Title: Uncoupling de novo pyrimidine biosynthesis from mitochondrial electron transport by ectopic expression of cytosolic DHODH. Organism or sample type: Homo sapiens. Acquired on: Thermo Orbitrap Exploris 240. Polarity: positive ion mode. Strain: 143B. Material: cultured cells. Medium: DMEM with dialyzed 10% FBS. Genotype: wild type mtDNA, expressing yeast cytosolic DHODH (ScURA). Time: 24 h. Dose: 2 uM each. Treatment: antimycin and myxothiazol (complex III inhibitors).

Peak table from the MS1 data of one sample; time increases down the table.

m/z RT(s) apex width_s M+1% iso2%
771.785 870 1.1e6 10 - -
61.423 870 7.5e5 11 - -
404.887 870 6.3e5 20 - -
528.856 870 6.3e5 13 - -
731.753 870 6.0e5 14 - -
488.844 870 5.9e5 13 - -
624.331 870 4.6e5 11 - -
435.855 870 4.5e5 17 - -
168.941 870 4.3e5 13 - -
656.834 870 4.3e5 15 - -
750.805 870 3.8e5 10 - -
633.349 870 3.7e5 15 - -
226.928 870 3.5e5 14 - -
657.304 870 2.9e5 10 - -
261.131 870 2.9e5 21 - -
446.826 870 2.8e5 14 - -
802.817 870 2.4e5 18 - -
877.749 870 2.4e5 14 - -
765.743 870 2.3e5 10 - -
65.867 870 2.3e5 17 - -
562.331 870 2.1e5 12 - -
888.741 870 2.1e5 10 - -
318.888 870 1.9e5 9 - -
517.865 870 1.9e5 13 - -
304.891 870 1.7e5 11 - -
95.219 870 1.7e5 10 - -
896.788 870 1.7e5 7 - -
699.771 870 1.4e5 4 - -
274.930 870 1.2e5 9 - -
625.789 871 9.8e5 14 - -
633.851 871 8.4e5 17 60 -
677.815 871 7.3e5 15 50 -
813.776 871 6.9e5 15 - -
559.856 871 6.5e5 13 - -
812.305 871 6.4e5 14 86 -
789.821 871 5.5e5 12 - -
582.340 871 5.5e5 9 - -
885.296 871 4.9e5 8 - -
477.847 871 4.8e5 15 - -
843.305 871 4.7e5 13 84 -
655.332 871 4.6e5 14 - -
106.972 871 4.5e5 23 - -
550.870 871 4.2e5 12 - -
79.648 871 3.1e5 13 - -
357.909 871 3.1e5 16 - -
68.312 871 3.0e5 9 - -
70.755 871 2.4e5 9 - -
128.933 871 1.8e5 16 - -
128.974 871 1.8e5 20 - -
84.533 871 1.3e5 11 - -
215.089 871 1.3e5 11 - -
84.964 871 1.1e5 12 - -
729.794 872 1.1e6 12 - -
550.838 872 1.1e6 15 - -
603.820 872 1.1e6 15 - -
382.879 872 1.0e6 18 - -
234.924 872 8.7e5 20 - -
739.815 872 7.3e5 14 - -
740.785 872 6.9e5 9 - -
697.323 872 6.3e5 14 82 -
751.776 872 5.8e5 15 - -
499.828 872 5.7e5 15 - -
675.340 872 5.7e5 8 - -
717.332 872 5.6e5 14 - -
708.313 872 5.1e5 13 - -
824.767 872 4.4e5 9 - -
72.759 872 4.3e5 17 - -
831.813 872 4.2e5 14 - -
70.317 872 4.2e5 17 - -
873.804 872 4.1e5 18 - -
677.313 872 4.1e5 14 - -
870.704 872 3.9e5 12 - -
837.731 872 3.3e5 5 - -
621.857 872 3.1e5 14 - -
803.287 872 3.0e5 11 50 -
88.979 872 2.4e5 17 - -
360.897 872 2.4e5 20 - -
551.340 872 2.2e5 15 - -
606.295 872 2.0e5 9 - -
773.757 872 2.0e5 10 - -
659.277 872 1.9e5 14 - -
548.851 872 1.8e5 15 - -
210.943 872 1.6e5 14 - -
274.846 872 1.4e5 9 - -
100.721 872 1.1e5 15 - -
130.958 872 1.0e6 23 - -
645.811 872 9.6e5 14 - -
711.757 872 9.6e5 13 - -
793.767 872 7.3e5 12 - -
823.296 872 7.0e5 8 79 -
678.769 872 6.8e5 15 - -
170.950 872 6.7e5 21 - -
728.323 872 5.9e5 14 67 -
554.815 872 5.8e5 16 - -
705.839 872 5.5e5 16 - -
784.735 872 5.0e5 6 - -
866.758 872 4.6e5 16 - -
666.322 872 4.6e5 16 60 -
65.870 872 4.3e5 17 - -
217.105 872 3.9e5 27 - -
762.767 872 3.9e5 16 34 -
572.807 872 3.9e5 16 - -
340.893 872 3.7e5 17 - -
186.956 872 3.5e5 19 - -
604.322 872 3.2e5 9 68 -
602.349 872 3.0e5 6 - -
700.768 872 2.8e5 18 - -
85.221 872 2.8e5 13 - -
77.644 872 2.2e5 16 - -
784.780 872 2.1e5 6 - -
615.312 872 1.9e5 14 - -
664.349 872 1.7e5 5 - -
76.203 872 1.5e5 13 - -
73.980 872 1.3e5 8 - -
747.830 873 8.5e5 11 - -
426.869 873 7.6e5 18 - -
801.314 873 7.5e5 11 104 -
770.314 873 7.0e5 13 75 -
862.812 873 6.2e5 16 - -
759.323 873 6.1e5 8 61 -
63.428 873 5.6e5 18 - -
644.340 873 5.3e5 9 55 -
68.728 873 5.1e5 13 - -
686.332 873 5.1e5 15 79 -
855.768 873 4.5e5 14 - -
60.985 873 4.1e5 12 - -
835.758 873 3.9e5 16 - -
822.743 873 3.3e5 9 - -
102.974 873 3.3e5 16 - -
761.296 873 2.3e5 17 - -
248.931 873 2.2e5 13 - -
626.290 873 1.9e5 7 - -
818.224 873 1.4e5 11 - -
98.311 873 1.1e5 9 - -
656.802 874 1.0e6 7 - -
802.785 874 9.4e5 14 16 -
895.786 874 8.3e5 14 - -
709.784 874 8.2e5 12 - -
663.848 874 7.0e5 13 - -
340.896 874 6.4e5 17 - -
593.331 874 6.0e5 14 - -
168.951 874 5.3e5 8 - -
886.768 874 5.2e5 12 - -
739.314 874 5.1e5 15 - -
750.305 874 4.8e5 8 - -
572.820 874 4.7e5 15 - -
854.296 874 4.7e5 15 91 -
340.871 874 4.6e5 8 - -
466.855 874 4.5e5 18 - -
510.851 874 4.2e5 19 - -
718.834 874 3.8e5 15 - -
292.921 874 3.6e5 19 - -
866.732 874 3.6e5 17 - -
75.201 874 3.5e5 15 - -
772.286 874 2.7e5 14 - -
719.305 874 2.5e5 16 84 -
896.287 874 2.4e5 13 - -
647.783 874 2.0e5 14 - -
251.944 874 1.8e5 17 - -
658.793 874 1.8e5 5 - -
824.799 874 1.5e5 15 - -
401.898 874 1.5e5 10 - -
77.425 874 1.4e5 11 - -
105.988 874 1.3e5 8 - -
80.869 874 1.2e5 11 - -
583.811 875 7.8e5 16 - -
625.803 875 7.3e5 13 - -
590.856 875 6.5e5 13 - -
234.928 875 5.1e5 14 - -
466.843 875 4.6e5 13 - -
792.296 875 4.2e5 11 - -
528.888 875 4.2e5 17 - -
678.786 875 3.9e5 14 - -
834.287 875 3.9e5 15 - -
635.322 875 3.5e5 17 49 -
253.932 875 3.1e5 12 - -
70.755 875 2.9e5 7 - -
721.779 875 2.8e5 13 - -
660.780 875 2.8e5 15 - -
82.090 875 2.5e5 9 - -
423.880 875 2.2e5 15 - -
73.197 875 2.2e5 13 - -
201.073 875 2.2e5 8 - -
688.304 875 2.2e5 14 - -
845.278 875 2.2e5 15 - -
542.321 875 1.7e5 18 - -
91.422 875 1.7e5 14 - -
358.900 875 1.6e5 7 - -
710.286 875 1.6e5 11 - -
209.942 875 1.5e5 20 - -
519.838 876 1.1e6 11 - -
487.842 876 9.3e5 19 - -
274.901 876 8.6e5 19 - -
509.850 876 6.9e5 19 - -
497.856 876 6.0e5 14 - -
815.749 876 4.2e5 12 - -
168.941 876 4.1e5 11 - -
442.901 876 4.0e5 19 - -
865.287 876 4.0e5 13 - -
297.922 876 3.4e5 15 - -
